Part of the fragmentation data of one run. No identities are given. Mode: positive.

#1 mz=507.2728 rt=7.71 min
strong (>30%): 476.253 505.274 507.273
medium (5-30%): 477.259 478.255 354.211 273.103
weak (<5%): 417.210 467.356 419.198 274.969 293.211 504.425 475.255 349.223 310.689 240.058 249.109 306.149 416.203 419.665 182.955 237.999 315.195 281.128 231.144 415.198 504.699 229.149 294.169 324.692 492.792 230.107 323.142 421.223 354.730

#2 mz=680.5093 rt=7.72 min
strong (>30%): 680.508 418.280
medium (5-30%): 662.491 498.379 400.270 663.499 591.380 499.380 184.071 419.285 678.477 677.479
weak (<5%): 401.268 236.149 592.397 575.402 402.270 664.487 480.373 498.602 352.294 506.806 391.278 537.411 661.190 420.291 298.161 576.409 606.358 281.181 436.372 563.220 189.168 383.222 477.313 619.343

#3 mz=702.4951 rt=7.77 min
strong (>30%): 615.420
medium (5-30%): 616.422 599.429 652.478 474.380 643.433 600.425 699.493 184.077
weak (<5%): 465.298 359.191 603.522 643.390 700.499 402.303 563.506 617.465 347.196 377.300 560.392 647.374 388.206 563.376 277.230 602.474 279.295 644.435 229.107 283.210 372.183 617.406 241.196 464.318 629.290 493.400 418.296

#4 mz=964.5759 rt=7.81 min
strong (>30%): 661.504 491.369 561.413
medium (5-30%): 492.374 662.509 848.509 880.543 629.495 493.383 223.059 562.407 308.063 910.555 337.275 313.278 663.489 182.103 189.090 359.171 960.607 250.057 263.236 768.587 529.391 786.367 319.207 606.465 484.667 351.241 563.414 644.482 826.426 304.071 881.628 505.270 209.157

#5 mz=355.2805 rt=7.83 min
strong (>30%): 336.317 335.148 232.118 219.137 276.170 256.262 263.172 352.967

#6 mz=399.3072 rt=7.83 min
strong (>30%): 399.308
medium (5-30%): 379.309 184.075 229.009 172.072 394.227 232.182 393.165 254.198 297.108
weak (<5%): 271.198 207.110 351.184 241.972 292.102 379.070 236.145 375.179 342.114 384.331 333.218 340.216 237.155 344.023 337.200 366.408

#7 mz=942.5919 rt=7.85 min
strong (>30%): 589.487 521.422 590.481 468.373 507.402 686.393 467.382 220.041 607.508
medium (5-30%): 370.048 603.496 522.424 808.500 687.409 639.520 184.070 679.509 734.405 783.479 867.545 471.338 590.532 621.502 755.130 250.048 827.448 640.321 838.496 520.191 655.507 278.209 770.462 825.477 561.273 185.131 746.505

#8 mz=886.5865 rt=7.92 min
strong (>30%): 886.583 367.269 569.455 219.173
medium (5-30%): 321.222 259.156 825.470 511.226 237.129 387.217 381.181 657.209 177.112 425.734 883.594 449.249 193.118 467.214 686.429 272.130 401.253 506.299 307.182 882.591 329.211 591.517 700.488 451.317 187.107 475.241 578.544 792.426 586.319 587.457 262.225 297.175

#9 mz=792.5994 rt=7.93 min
strong (>30%): 756.575 757.581
medium (5-30%): 496.362 758.583 497.364 754.551 774.581 184.077
weak (<5%): 315.853 756.773 770.544 600.528 460.294 790.313 621.323 578.343 515.222 281.263 759.478 760.605 280.244 368.052 574.493 352.131 492.327 247.211 416.319 334.237 185.079 775.600 335.259 530.394 653.472 699.387 216.976 474.385

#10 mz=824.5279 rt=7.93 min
strong (>30%): 467.371 589.485 184.076
medium (5-30%): 772.569 576.428 468.383 704.508 650.483 590.481 532.438 675.404 705.506 524.437 804.599 754.562 773.584 498.293 523.438 702.514 683.478 431.880 496.384 313.278 571.475 436.168 533.433 264.157 651.458 434.468 804.549 396.134 681.399 366.945 807.469 774.570 786.601

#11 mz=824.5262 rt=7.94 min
strong (>30%): 467.370 589.476
medium (5-30%): 184.073 468.375 590.482 576.432 772.585 492.411 532.431 773.570 521.424 755.568 650.471 393.237 704.506 523.428 571.500 675.400 705.544 674.407 544.307 239.244 469.399 491.379 470.405 566.553 224.118 773.465 822.536 255.145 523.340 683.518 772.546 787.625 201.123 667.497

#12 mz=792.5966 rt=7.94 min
strong (>30%): 756.578 757.580
medium (5-30%): 758.585 496.362 498.385 759.596 313.274 754.571 497.360
weak (<5%): 772.576 693.487 534.420 776.591 682.437 773.540 790.552 491.408 184.067 602.475 703.290 774.566 506.001 757.661 398.263 774.643 735.589 773.491 472.365 649.429 383.289 383.342 632.352 605.572 260.115 457.288 503.355

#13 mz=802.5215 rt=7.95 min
strong (>30%): 491.372 492.380
medium (5-30%): 662.501 562.411 783.591 717.452 619.455 293.213 312.196 256.957 620.499 594.997 798.580 623.487 799.552 561.407 707.471 343.263 770.558 800.590 800.338 558.245 645.484 502.329 742.502 506.317 747.506 195.179 563.418 245.190 337.202 671.540 743.478 531.379 542.342 782.636

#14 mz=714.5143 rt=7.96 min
strong (>30%): 714.521 184.075 712.585 710.589
medium (5-30%): 696.500 475.382 247.079 363.238 711.517 711.453 711.595 431.211 474.370 185.077 667.512 236.147 712.431 416.703 413.311 476.287 659.389 365.262 274.120 575.503 599.490 421.239 431.179 332.207 341.218 347.234 712.396 337.248 454.361 177.146 446.359 617.350

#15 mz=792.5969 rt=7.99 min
strong (>30%): 756.575 757.579
medium (5-30%): 758.575 496.364 465.292 759.580
weak (<5%): 774.581 497.364 478.355 184.074 762.405 754.558 771.571 772.562 766.408 365.274 498.374 775.588 411.376 588.484 459.207 773.593 473.207 181.125 279.160 475.201 466.334 532.339 606.328 710.383 789.570 481.378 746.515 669.530 707.478 174.135

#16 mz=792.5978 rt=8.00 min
strong (>30%): 756.578 757.577
medium (5-30%): 496.366 497.367 758.588 774.580
weak (<5%): 465.299 772.550 184.076 759.591 773.585 771.577 756.484 480.352 281.267 641.471 441.134 461.302 532.335 752.602 753.592 603.533 236.150 790.595 303.110 518.214 269.116 771.621 361.274 572.157 705.472 670.520 185.070 771.530 754.555 268.861

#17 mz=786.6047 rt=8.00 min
strong (>30%): 750.585 668.509 184.072 768.597 751.592 474.377 769.602
medium (5-30%): 669.509 732.576 786.613 770.555 290.246 570.489 452.318 752.589 236.150 696.516 733.572 280.262 628.476 770.608 552.471 512.355 695.541 453.315 475.389 451.318 588.505 697.527 291.253 513.366 378.305 308.260 542.485 697.564 753.589

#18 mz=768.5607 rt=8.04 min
strong (>30%): 570.494 552.472 588.495 280.262 571.487 184.072 734.595 766.537 735.595 263.237 290.245 554.484 273.222 337.105 509.416
medium (5-30%): 766.483 553.478 474.376 540.477 523.466 272.237 627.449 765.544 308.257 360.284 273.247 464.828 751.585 291.246 748.577 628.469 217.199 292.236 419.237 467.363 243.208

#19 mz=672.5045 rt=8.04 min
strong (>30%): 672.504 640.476 474.377 670.485
medium (5-30%): 641.481 456.376 575.496 416.265 236.152 475.384 576.497 463.306 184.075 472.363 278.085 434.284 435.266 642.471
weak (<5%): 298.142 488.405 657.366 431.735 500.377 669.514 338.280 440.756 434.258 402.263 652.480 460.981 231.992 589.433 640.367 301.149 231.103 470.980

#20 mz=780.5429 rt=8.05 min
strong (>30%): 184.073 467.374 695.521 589.489
medium (5-30%): 696.528 630.408 521.420 468.378 631.412 695.464 392.184 590.483 451.314 313.271 760.613 277.219 185.077 571.471 708.561 780.548 522.425 742.409 712.493 318.141 393.247 599.496 415.285 479.382 697.522 764.568
weak (<5%): 603.491 572.484 592.478 576.506 746.555 709.536

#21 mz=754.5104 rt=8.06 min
strong (>30%): 669.504 476.252 671.520 751.588 255.141 734.602 735.599 184.078 496.381 367.264
medium (5-30%): 474.385 563.384 754.514 726.891 670.507 650.445 751.401 727.889 736.630 579.528 750.592 752.502 211.112 694.794 547.346 337.268 477.252 505.367 752.454 333.236 275.202 343.191 494.353 655.286 682.514 691.489

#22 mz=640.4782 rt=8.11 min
strong (>30%): 640.478 474.376
medium (5-30%): 402.244 236.150 384.240 333.234 476.382 475.378 376.240 456.372
weak (<5%): 244.111 457.375 335.191 198.108 342.336 344.247 477.268 404.244 637.396 337.209 529.503 259.093 251.148 387.325 222.134 385.239 391.229 559.238 237.113 230.102 311.247 313.269 236.098 288.077 352.283 239.162

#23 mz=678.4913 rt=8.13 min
strong (>30%): 591.422 592.425
medium (5-30%): 678.491 575.427 593.439 619.413 676.436 576.436 589.398
weak (<5%): 620.423 370.298 394.300 337.211 184.072 590.396 494.351 476.254 385.303 391.281 335.153 335.174 393.314 341.209 379.332 403.321 676.365 420.261 337.105 662.506 221.133 533.377 577.428 477.255 416.285 312.258 444.273

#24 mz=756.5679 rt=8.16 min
strong (>30%): 498.378 184.073
medium (5-30%): 575.501 671.523 480.365 756.574 690.498 669.503 670.505 236.151 496.365 350.271 672.518 499.385 185.073
weak (<5%): 313.265 576.500 573.506 683.532 684.553 697.495 428.254 682.536 692.482 735.599 598.489 685.558 754.538 498.295 754.606 478.355 349.165 691.484 654.486 263.139 306.200

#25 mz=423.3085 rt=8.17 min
strong (>30%): 423.306 225.143 184.073 225.132
medium (5-30%): 249.163 197.133 375.307 265.156 239.145 267.174 340.195 298.219 193.087 213.160 195.109 269.184 248.155 189.160 206.105 323.247 242.203 420.354 205.124 226.179 264.159 280.183 308.160 232.125 271.167 207.117 303.207 377.235 212.152 228.975 205.099 337.232

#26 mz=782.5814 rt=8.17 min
strong (>30%): 184.073
medium (5-30%): 467.373 695.522 696.527 782.578 423.310 468.380 589.484 469.379 766.552 185.084 697.527
weak (<5%): 708.574 208.002 424.306 474.375 712.483 748.577 337.281 575.497 590.373 603.483 590.483 628.481 721.484 630.412 780.620 547.727 611.865 618.288 390.241 709.574 467.270 476.386 746.560 275.200

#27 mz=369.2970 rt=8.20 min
strong (>30%): 369.298
medium (5-30%): 269.302 296.336 281.135 219.180

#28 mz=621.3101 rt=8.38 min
strong (>30%): 621.307
medium (5-30%): 565.245 433.155 566.248
weak (<5%): 360.240 283.111 618.397 351.166 503.329 434.156 199.146 241.058 567.289 436.182 335.193 447.212 435.169 499.377 591.341 348.306 493.207 471.282 299.273 427.255 561.328 619.275 496.022 194.051 619.381 485.233 593.285 614.440 319.187 499.306 546.403 223.086

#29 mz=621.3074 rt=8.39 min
strong (>30%): 621.311
medium (5-30%): 565.258 433.152 619.579
weak (<5%): 210.143 353.188 360.227 415.978 507.253 434.164 566.258 414.710 200.123 384.260 499.375 593.285 213.168 212.048 253.139 618.063 280.114 284.080 339.302 454.192 597.331 361.239 370.183 336.263 342.224 433.281 590.364 199.151 566.359 594.276 604.263 387.310

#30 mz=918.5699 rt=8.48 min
strong (>30%): 597.487 598.489
medium (5-30%): 599.495 220.036
weak (<5%): 317.245 816.512 846.531 304.077 188.090 318.248 804.550 575.506 286.068 817.531 319.261 337.278 613.479 818.516 864.530 847.531 335.260 789.998 250.049 261.221

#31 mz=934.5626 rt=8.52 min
strong (>30%): 597.488 613.481
medium (5-30%): 631.487 520.235 598.496 614.487 337.274 599.494 632.504 220.036 463.286 521.239 519.232 491.371 277.217 932.687 804.561 874.478 932.766 317.245 816.513 401.081 932.593 633.526 715.432 504.391 571.466 617.501 268.060 256.041 455.171 523.211 554.308 803.460 411.328 663.571

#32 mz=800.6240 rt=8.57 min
strong (>30%): 750.587 682.525 751.588 184.073 683.526 732.572 474.379 621.481 800.619
medium (5-30%): 764.601 733.576 745.471 628.479 765.606 768.591 475.383 597.484 494.354 599.505 629.481 752.596 734.581 684.527 730.548 782.616 798.591 746.483 753.587 452.321 796.586 444.293 451.318 748.569 512.353 754.555 783.620

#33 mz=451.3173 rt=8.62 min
strong (>30%): 451.317
medium (5-30%): 433.308 229.083 295.214 270.144 215.185 394.272 305.247 212.071
weak (<5%): 293.268 230.036 349.280 201.138 280.175 448.389 348.060 447.682 220.919 303.829 221.877 412.271

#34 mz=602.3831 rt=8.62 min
strong (>30%): 602.382 552.347 312.191
medium (5-30%): 313.204 482.308 500.313 483.304 571.367 414.240 524.346 296.202 265.266 600.368 228.152 244.171 570.385 210.123 429.275 553.358 299.176 268.177 392.176 376.223 555.324 219.062 427.258 316.207 454.300 467.300 350.199 361.260 445.259 407.257 534.335 501.332 563.375

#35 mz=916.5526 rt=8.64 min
strong (>30%): 613.483 614.481 597.492
medium (5-30%): 277.216 598.489 615.488 220.036 832.506 188.093 745.475 616.495
weak (<5%): 621.482 833.503 585.378 804.555 862.508 193.085 473.721 746.473 278.220 682.399 589.472 757.518 789.989 220.137 676.394 335.256 209.162 286.993 454.093 591.534 914.473 226.024 593.548 530.306 566.292

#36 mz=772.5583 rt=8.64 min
strong (>30%): 184.073 754.562 597.489 755.569
medium (5-30%): 598.490 392.181 770.578 496.362 195.001 337.276 752.614 277.223 532.404 533.417 175.147 614.483 495.339 355.234 494.342 261.221 613.485 236.148 334.248 575.521 756.560 631.573 571.515 710.514 348.222 191.109 589.527 185.077 615.503 493.389 599.528 616.510

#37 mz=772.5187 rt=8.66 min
strong (>30%): 597.486 184.073 754.562 598.487
medium (5-30%): 755.565 768.564 337.272 769.623 392.183 587.458 352.157 599.496 217.193 318.250 654.494 613.480 496.390 654.416 752.593 185.078 496.359 335.256 220.169 494.338 338.276 261.224 770.531 185.129 556.434 756.575 615.486 475.395 733.565 296.119 374.169 572.476

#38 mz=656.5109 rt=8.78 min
strong (>30%): 656.508
medium (5-30%): 502.406 390.249 391.253 484.400 236.150 581.237 372.240
weak (<5%): 503.423 581.277 488.830 637.333 218.150 639.919 222.114 654.565 637.292 506.269 516.362 187.154 219.139 392.268 200.127 481.263 564.310 570.363 206.998 227.069 297.246 485.401 651.652 412.259 475.199 486.409 474.357 582.277

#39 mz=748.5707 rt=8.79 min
strong (>30%): 730.562 731.561
medium (5-30%): 470.348 732.569 570.469 468.327 469.337 746.583 496.371 733.568 450.310 605.547 236.151 498.375
weak (<5%): 571.481 556.460 745.506 745.424 471.338 746.634 480.362 204.121 675.895 748.565 606.540 482.352 524.493 652.481 480.397 265.170 403.207 606.468 484.359 189.166 320.259 717.398

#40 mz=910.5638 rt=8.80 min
strong (>30%): 573.487 589.482 574.495
medium (5-30%): 590.484 313.282 597.482 607.494 220.038 467.373 822.519 910.573 521.418 908.692 759.465 604.534 293.215 551.504 286.080 571.479 908.563 572.490 367.282 892.599 755.340 532.306 383.239 574.543 290.042 573.598 823.555 838.543 331.050 841.529 507.417 508.411 423.360

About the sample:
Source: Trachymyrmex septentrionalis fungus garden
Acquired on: maXis
Run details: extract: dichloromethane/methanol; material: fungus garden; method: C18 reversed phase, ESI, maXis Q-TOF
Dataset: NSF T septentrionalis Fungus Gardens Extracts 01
